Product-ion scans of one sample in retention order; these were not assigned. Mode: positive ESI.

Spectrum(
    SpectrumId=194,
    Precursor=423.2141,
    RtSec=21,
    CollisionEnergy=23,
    mz_array=[365.8810, 202.0655, 146.9603, 97.0480, 82.8841],
    intensity_array=[59, 100, 58, 57, 59]
)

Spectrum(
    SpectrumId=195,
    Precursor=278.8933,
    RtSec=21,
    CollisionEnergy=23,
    mz_array=[266.7219, 149.8167, 142.9935, 139.0317, 74.0324, 59.0124],
    intensity_array=[100, 87, 88, 93, 91, 94]
)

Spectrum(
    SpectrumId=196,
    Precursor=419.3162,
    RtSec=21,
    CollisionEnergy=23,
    mz_array=[333.9878, 316.8188, 208.8714, 77.2480, 61.5363, 55.8282, 51.7243, 51.5218],
    intensity_array=[92, 94, 80, 100, 99, 96, 92, 91]
)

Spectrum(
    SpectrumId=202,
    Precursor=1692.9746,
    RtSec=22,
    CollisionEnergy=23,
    mz_array=[1432.1233, 850.8465, 732.7274, 437.6152, 394.6742, 336.5081, 323.2711, 203.4764, 203.4393, 192.0272],
    intensity_array=[78, 77, 86, 100, 86, 81, 78, 70, 79, 69]
)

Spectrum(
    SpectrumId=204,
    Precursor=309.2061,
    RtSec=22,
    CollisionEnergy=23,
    mz_array=[212.0832, 205.0233, 202.0656, 194.8773, 178.1223, 167.0721, 51.9693],
    intensity_array=[47, 67, 100, 46, 53, 56, 48]
)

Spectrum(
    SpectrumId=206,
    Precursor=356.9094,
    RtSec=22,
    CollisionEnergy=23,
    mz_array=[261.8165, 131.9210],
    intensity_array=[84, 100]
)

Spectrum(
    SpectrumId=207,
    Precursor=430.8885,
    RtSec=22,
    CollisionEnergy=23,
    mz_array=[361.0271, 307.3056, 202.0656, 175.0574, 140.1828, 111.8779, 91.0005, 89.9187, 76.9505, 53.9406],
    intensity_array=[100, 51, 82, 42, 41, 44, 45, 43, 42, 52]
)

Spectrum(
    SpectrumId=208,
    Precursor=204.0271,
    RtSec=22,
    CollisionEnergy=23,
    mz_array=[204.0269, 158.2315, 102.5844, 94.1937, 70.1698, 66.2849, 57.5117, 50.7419],
    intensity_array=[100, 13, 11, 11, 12, 11, 12, 11]
)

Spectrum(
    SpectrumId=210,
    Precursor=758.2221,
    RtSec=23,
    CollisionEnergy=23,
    mz_array=[758.2205, 579.1516, 503.1075, 463.1084, 429.0885, 415.0361, 369.1213, 359.0284, 355.0700, 341.0171, 299.0616, 296.1931, 295.9734, 295.1028, 281.0511, 239.0951, 229.9343, 225.0431, 221.0844, 173.1541, 167.0556, 149.0452],
    intensity_array=[6, 4, 41, 4, 57, 35, 4, 31, 42, 7, 100, 4, 4, 9, 27, 19, 4, 7, 19, 4, 11, 8]
)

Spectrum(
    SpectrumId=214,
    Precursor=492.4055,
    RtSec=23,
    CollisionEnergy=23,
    mz_array=[277.5495, 242.8127, 230.1153, 63.5418, 62.6225, 59.3552],
    intensity_array=[100, 85, 88, 84, 92, 77]
)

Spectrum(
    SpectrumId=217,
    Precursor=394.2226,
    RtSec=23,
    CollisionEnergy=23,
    mz_array=[313.1298, 211.1421, 162.4700, 92.3792, 62.6262, 61.5255, 59.2989, 52.3346],
    intensity_array=[88, 81, 100, 72, 65, 78, 70, 72]
)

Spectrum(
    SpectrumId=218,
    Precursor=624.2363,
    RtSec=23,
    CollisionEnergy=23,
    mz_array=[425.4089, 376.7209, 365.9372, 322.3585, 295.1029, 248.1006, 221.0849, 89.0442, 88.9783],
    intensity_array=[50, 51, 47, 45, 100, 49, 60, 61, 51]
)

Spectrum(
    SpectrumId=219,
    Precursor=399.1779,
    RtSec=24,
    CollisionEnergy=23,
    mz_array=[399.1778, 242.9587, 109.0150, 77.9504],
    intensity_array=[100, 2, 3, 3]
)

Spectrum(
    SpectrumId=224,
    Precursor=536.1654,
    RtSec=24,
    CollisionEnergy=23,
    mz_array=[503.1090, 415.0353, 299.0616, 281.0505, 214.0076, 127.0203, 115.1058, 60.9179],
    intensity_array=[34, 33, 100, 25, 18, 21, 20, 19]
)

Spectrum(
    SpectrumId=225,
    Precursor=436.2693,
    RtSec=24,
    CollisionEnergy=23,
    mz_array=[269.4021, 235.1835, 223.6574, 210.2698, 142.4082, 137.9740, 109.4455, 86.6374, 66.8602, 63.3392, 58.1876, 54.6910],
    intensity_array=[87, 86, 82, 78, 92, 76, 96, 85, 75, 100, 89, 93]
)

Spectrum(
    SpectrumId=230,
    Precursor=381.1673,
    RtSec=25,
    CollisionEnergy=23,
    mz_array=[381.1674, 344.1629, 341.3007, 240.8579, 214.2085, 130.0259, 118.0005, 64.0603],
    intensity_array=[100, 7, 6, 6, 7, 8, 6, 7]
)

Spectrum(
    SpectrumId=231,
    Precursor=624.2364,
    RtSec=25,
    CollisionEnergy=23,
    mz_array=[608.6533, 527.7668, 483.8148, 408.9756, 364.9568, 220.2538, 106.0724, 103.0545, 90.9378],
    intensity_array=[73, 88, 90, 100, 90, 70, 84, 87, 74]
)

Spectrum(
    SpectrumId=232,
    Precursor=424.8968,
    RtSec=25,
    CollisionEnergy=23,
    mz_array=[171.1656, 154.1784, 130.1028, 122.0168, 70.0372],
    intensity_array=[89, 100, 88, 89, 88]
)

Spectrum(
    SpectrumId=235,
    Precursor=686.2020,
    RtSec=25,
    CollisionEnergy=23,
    mz_array=[487.6994, 432.0880, 431.0864, 430.0891, 429.0892, 376.3961, 362.0256, 361.0263, 360.0291, 359.0251, 356.0716, 345.7802, 312.2120, 239.0945, 217.1203, 203.0833, 202.0889, 116.0099],
    intensity_array=[26, 100, 84, 91, 31, 33, 29, 35, 29, 28, 32, 25, 26, 43, 27, 87, 52, 30]
)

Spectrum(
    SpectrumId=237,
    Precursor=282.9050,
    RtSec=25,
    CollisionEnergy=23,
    mz_array=[220.0783, 187.8030, 67.0111, 53.0190],
    intensity_array=[100, 98, 88, 95]
)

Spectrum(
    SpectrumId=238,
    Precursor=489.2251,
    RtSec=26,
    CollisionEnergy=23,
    mz_array=[489.2248, 418.9967, 112.8661, 108.9054],
    intensity_array=[100, 8, 6, 7]
)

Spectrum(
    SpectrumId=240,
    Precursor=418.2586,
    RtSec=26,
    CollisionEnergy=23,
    mz_array=[396.2415, 351.8389, 350.8949, 330.8991, 283.0276, 272.7769, 253.0282, 234.2588],
    intensity_array=[85, 85, 90, 82, 75, 85, 80, 100]
)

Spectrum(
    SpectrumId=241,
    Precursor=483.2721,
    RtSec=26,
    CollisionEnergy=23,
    mz_array=[479.0901, 432.3826, 319.9021, 306.0862, 290.0829, 284.8093, 243.7680, 148.9997, 135.8417, 102.8725, 62.8918],
    intensity_array=[76, 70, 70, 89, 85, 85, 95, 77, 100, 66, 73]
)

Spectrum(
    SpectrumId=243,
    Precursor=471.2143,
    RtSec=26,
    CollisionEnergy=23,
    mz_array=[471.2159, 443.8232, 230.9058, 147.8383, 83.8991],
    intensity_array=[100, 21, 19, 20, 19]
)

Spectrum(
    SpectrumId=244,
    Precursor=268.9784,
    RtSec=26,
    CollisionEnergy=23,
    mz_array=[229.1068, 203.0458, 175.1953, 168.8189, 168.0512, 154.9363, 57.9472],
    intensity_array=[96, 100, 84, 99, 92, 91, 94]
)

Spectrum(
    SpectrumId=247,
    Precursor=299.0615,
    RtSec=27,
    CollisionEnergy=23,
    mz_array=[299.0623, 171.1577, 62.9989, 52.0756],
    intensity_array=[100, 56, 51, 53]
)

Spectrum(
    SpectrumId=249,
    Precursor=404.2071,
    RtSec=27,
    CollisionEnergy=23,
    mz_array=[345.8071, 337.3407, 280.7857, 213.9530, 208.9178, 100.0022],
    intensity_array=[89, 91, 85, 87, 100, 99]
)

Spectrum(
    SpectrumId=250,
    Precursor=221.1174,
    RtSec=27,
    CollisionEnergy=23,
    mz_array=[221.1170, 183.1222, 141.1870, 138.0042, 90.9767],
    intensity_array=[100, 5, 5, 4, 20]
)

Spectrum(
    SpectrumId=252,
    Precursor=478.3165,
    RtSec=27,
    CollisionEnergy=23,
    mz_array=[461.4081, 230.2084, 219.0186, 137.8256, 102.1077, 80.0531],
    intensity_array=[93, 81, 86, 100, 89, 89]
)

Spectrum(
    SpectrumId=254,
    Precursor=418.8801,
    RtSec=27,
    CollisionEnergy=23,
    mz_array=[335.9692, 152.1024, 140.0176, 126.9636],
    intensity_array=[92, 94, 100, 94]
)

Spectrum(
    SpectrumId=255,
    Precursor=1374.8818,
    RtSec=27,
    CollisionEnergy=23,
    mz_array=[1278.3069, 567.8824, 493.3388, 357.8186, 352.8941, 322.7164, 254.8288, 177.9782],
    intensity_array=[100, 70, 77, 93, 80, 82, 72, 72]
)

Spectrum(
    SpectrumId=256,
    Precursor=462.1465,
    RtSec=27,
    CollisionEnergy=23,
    mz_array=[431.4067, 385.2760, 333.1440, 103.0133, 85.0083],
    intensity_array=[88, 84, 88, 88, 100]
)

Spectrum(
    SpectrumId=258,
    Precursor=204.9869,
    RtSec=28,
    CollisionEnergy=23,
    mz_array=[204.9868, 121.0082, 58.0872],
    intensity_array=[100, 8, 8]
)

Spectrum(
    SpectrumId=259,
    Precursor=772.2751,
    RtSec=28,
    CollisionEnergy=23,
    mz_array=[627.2042, 369.1220, 140.9622, 128.9035, 103.0614],
    intensity_array=[60, 100, 61, 61, 66]
)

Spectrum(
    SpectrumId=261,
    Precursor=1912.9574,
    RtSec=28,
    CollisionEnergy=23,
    mz_array=[1891.7317, 1887.0236, 1305.2218, 1225.2806, 1205.7876, 1034.6619, 393.2192, 274.5558, 256.7493, 226.9555, 174.0685, 171.3184],
    intensity_array=[94, 100, 85, 98, 88, 86, 91, 73, 87, 77, 78, 76]
)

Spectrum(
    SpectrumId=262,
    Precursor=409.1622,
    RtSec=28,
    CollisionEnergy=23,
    mz_array=[409.1617, 318.7925, 290.7964, 275.7424, 223.0601, 202.0657, 139.8883, 115.0294, 104.0311, 80.9477],
    intensity_array=[100, 39, 22, 22, 24, 34, 21, 23, 22, 21]
)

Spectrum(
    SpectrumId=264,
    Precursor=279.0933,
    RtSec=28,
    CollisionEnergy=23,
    mz_array=[279.0926, 228.4671, 80.7290, 76.6611, 60.9664, 60.5043],
    intensity_array=[100, 39, 37, 39, 43, 44]
)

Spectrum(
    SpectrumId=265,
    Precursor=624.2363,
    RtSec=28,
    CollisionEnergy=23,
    mz_array=[617.7781, 586.4700, 473.6818, 449.1280, 440.2618, 275.2867, 239.8766, 202.0658, 199.7913],
    intensity_array=[55, 63, 56, 56, 60, 54, 64, 100, 65]
)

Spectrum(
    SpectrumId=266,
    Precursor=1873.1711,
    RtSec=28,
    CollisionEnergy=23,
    mz_array=[742.6899, 446.1172, 223.0796, 214.0638],
    intensity_array=[95, 91, 99, 100]
)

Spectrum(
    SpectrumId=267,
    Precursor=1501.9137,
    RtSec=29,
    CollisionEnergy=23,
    mz_array=[887.9164, 680.1364, 653.3307, 605.5149, 522.2423, 221.0369, 217.6274, 202.0887],
    intensity_array=[69, 55, 58, 60, 62, 52, 54, 100]
)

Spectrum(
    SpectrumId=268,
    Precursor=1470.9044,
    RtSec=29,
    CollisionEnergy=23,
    mz_array=[1407.1709, 894.9345, 470.4905, 374.7155, 180.8235, 167.1721],
    intensity_array=[95, 95, 86, 87, 100, 96]
)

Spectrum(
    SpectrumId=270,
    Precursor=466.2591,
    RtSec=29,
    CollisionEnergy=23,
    mz_array=[333.8720, 259.1820, 167.6541, 121.1766, 74.1918, 61.7219, 51.0216],
    intensity_array=[80, 72, 83, 100, 97, 77, 81]
)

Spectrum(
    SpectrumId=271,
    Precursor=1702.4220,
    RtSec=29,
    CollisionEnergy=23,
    mz_array=[1570.1367, 1433.8540, 1237.3632, 514.1037, 388.0236, 385.0404, 325.2377, 322.2990, 305.8975, 205.3286, 197.6956],
    intensity_array=[78, 100, 83, 78, 75, 83, 70, 69, 64, 68, 78]
)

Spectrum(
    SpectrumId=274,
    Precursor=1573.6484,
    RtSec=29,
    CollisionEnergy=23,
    mz_array=[1456.4130, 361.4073, 340.8154, 228.5109, 209.0161],
    intensity_array=[100, 97, 86, 98, 100]
)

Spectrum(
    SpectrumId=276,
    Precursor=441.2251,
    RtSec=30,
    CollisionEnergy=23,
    mz_array=[441.2247, 371.2084, 361.0446, 341.6523, 318.7935, 147.1513],
    intensity_array=[100, 4, 5, 5, 5, 5]
)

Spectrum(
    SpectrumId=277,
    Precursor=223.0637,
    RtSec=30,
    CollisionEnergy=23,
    mz_array=[223.0638, 175.9073, 170.9941],
    intensity_array=[100, 12, 12]
)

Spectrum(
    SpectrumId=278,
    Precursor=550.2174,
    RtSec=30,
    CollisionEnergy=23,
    mz_array=[513.6367, 369.2246, 202.0659, 188.3927, 149.5221, 115.5743, 83.2008, 75.2022, 64.6877],
    intensity_array=[60, 64, 100, 54, 59, 63, 58, 58, 55]
)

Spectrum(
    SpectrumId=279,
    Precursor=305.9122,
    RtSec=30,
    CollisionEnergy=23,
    mz_array=[202.0655, 157.2821, 92.4128, 90.4594, 86.0786, 77.9944, 77.6943, 69.7626],
    intensity_array=[100, 57, 53, 64, 52, 53, 55, 54]
)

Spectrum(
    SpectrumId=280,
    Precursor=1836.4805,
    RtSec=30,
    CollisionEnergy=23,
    mz_array=[1386.4242, 1051.8988, 849.2454, 627.3552, 622.1868, 312.7665, 235.3836, 235.3695, 202.1839, 199.9180, 185.2532],
    intensity_array=[83, 82, 100, 100, 84, 79, 97, 89, 82, 74, 81]
)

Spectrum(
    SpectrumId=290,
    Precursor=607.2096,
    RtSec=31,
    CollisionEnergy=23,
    mz_array=[559.9148, 305.8243, 223.2402, 202.9960, 118.9700, 118.1506, 111.0943, 103.0320],
    intensity_array=[90, 94, 100, 89, 84, 86, 93, 89]
)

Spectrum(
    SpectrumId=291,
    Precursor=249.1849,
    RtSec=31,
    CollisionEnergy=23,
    mz_array=[249.1847, 235.5349, 218.5228, 195.8675, 154.4113, 138.6624, 95.5756, 75.6300, 58.6573],
    intensity_array=[100, 23, 23, 28, 24, 28, 24, 21, 27]
)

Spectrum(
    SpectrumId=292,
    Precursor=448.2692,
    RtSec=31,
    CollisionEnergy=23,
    mz_array=[334.3372, 332.1129, 223.8004, 127.9131, 52.9448],
    intensity_array=[84, 100, 85, 97, 94]
)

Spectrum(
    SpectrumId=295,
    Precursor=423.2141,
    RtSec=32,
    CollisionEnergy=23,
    mz_array=[423.2141, 400.1143, 168.0143, 106.9688, 105.0503, 80.0009, 71.9665],
    intensity_array=[100, 8, 9, 10, 8, 9, 9]
)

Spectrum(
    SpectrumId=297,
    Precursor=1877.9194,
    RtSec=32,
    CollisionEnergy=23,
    mz_array=[1760.0510, 1143.3844, 949.7844, 639.2450, 560.5048, 534.0737, 428.9540, 291.6322, 194.5977, 171.0723, 157.1479],
    intensity_array=[86, 100, 92, 76, 84, 85, 86, 87, 75, 87, 88]
)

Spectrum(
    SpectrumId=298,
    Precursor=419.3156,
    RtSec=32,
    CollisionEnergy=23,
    mz_array=[403.4949, 361.0128, 301.2738, 290.1929, 154.0525, 100.9207],
    intensity_array=[91, 100, 87, 90, 79, 88]
)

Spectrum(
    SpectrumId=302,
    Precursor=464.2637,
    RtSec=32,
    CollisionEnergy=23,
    mz_array=[402.0522, 253.8372, 208.8239, 172.6653, 158.2563, 77.6582, 66.3593, 60.4443, 59.8027, 59.6284, 56.6467, 53.2107],
    intensity_array=[100, 75, 79, 79, 85, 78, 77, 84, 77, 76, 75, 83]
)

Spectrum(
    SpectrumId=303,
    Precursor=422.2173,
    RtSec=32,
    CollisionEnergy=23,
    mz_array=[405.3591, 228.9389, 107.9067, 89.0109, 84.8758],
    intensity_array=[95, 89, 77, 88, 100]
)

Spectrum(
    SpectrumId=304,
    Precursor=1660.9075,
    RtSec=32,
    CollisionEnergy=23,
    mz_array=[1466.0835, 1013.2054, 897.3678, 786.2863, 767.3133, 615.6331, 402.8527, 343.1253, 295.7328, 247.5423, 160.9043],
    intensity_array=[93, 80, 87, 77, 91, 84, 88, 100, 90, 69, 70]
)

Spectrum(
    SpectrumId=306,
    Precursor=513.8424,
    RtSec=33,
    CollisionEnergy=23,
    mz_array=[306.9192, 296.8933, 272.1914, 262.0385, 237.2897, 202.7932, 112.0007],
    intensity_array=[100, 83, 93, 92, 96, 82, 83]
)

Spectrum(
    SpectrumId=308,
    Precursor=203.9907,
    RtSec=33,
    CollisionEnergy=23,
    mz_array=[203.9905, 84.0714, 65.9484],
    intensity_array=[100, 14, 13]
)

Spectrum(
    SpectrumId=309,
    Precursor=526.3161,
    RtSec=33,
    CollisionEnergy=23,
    mz_array=[306.0709, 217.1121, 135.9742, 75.0646],
    intensity_array=[87, 89, 100, 92]
)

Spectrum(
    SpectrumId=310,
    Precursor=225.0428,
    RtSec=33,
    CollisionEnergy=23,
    mz_array=[225.0428, 169.1421, 112.0501],
    intensity_array=[100, 28, 29]
)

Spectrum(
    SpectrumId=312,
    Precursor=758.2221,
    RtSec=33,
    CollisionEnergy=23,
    mz_array=[758.2230, 702.0090, 503.1079, 481.3079, 459.4543, 429.0888, 424.8651, 415.0366, 359.0288, 355.0699, 341.0183, 299.0618, 295.1031, 281.0511, 279.9491, 239.0954, 225.0429, 221.0845, 212.0338, 167.0552, 149.0451, 93.9852],
    intensity_array=[5, 4, 47, 4, 5, 52, 4, 44, 34, 41, 10, 100, 4, 27, 3, 15, 14, 15, 5, 7, 6, 4]
)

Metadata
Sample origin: Homo sapiens
Instrument: Thermo Orbitrap Exploris 240
Study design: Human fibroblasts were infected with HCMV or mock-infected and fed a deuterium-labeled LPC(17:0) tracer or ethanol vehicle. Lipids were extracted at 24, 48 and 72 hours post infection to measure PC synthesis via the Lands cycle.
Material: cultured fibroblast cells
Time: 24 hours post infection
Treatment: mock infection
Strain: HFF-hTERT fibroblasts
Study: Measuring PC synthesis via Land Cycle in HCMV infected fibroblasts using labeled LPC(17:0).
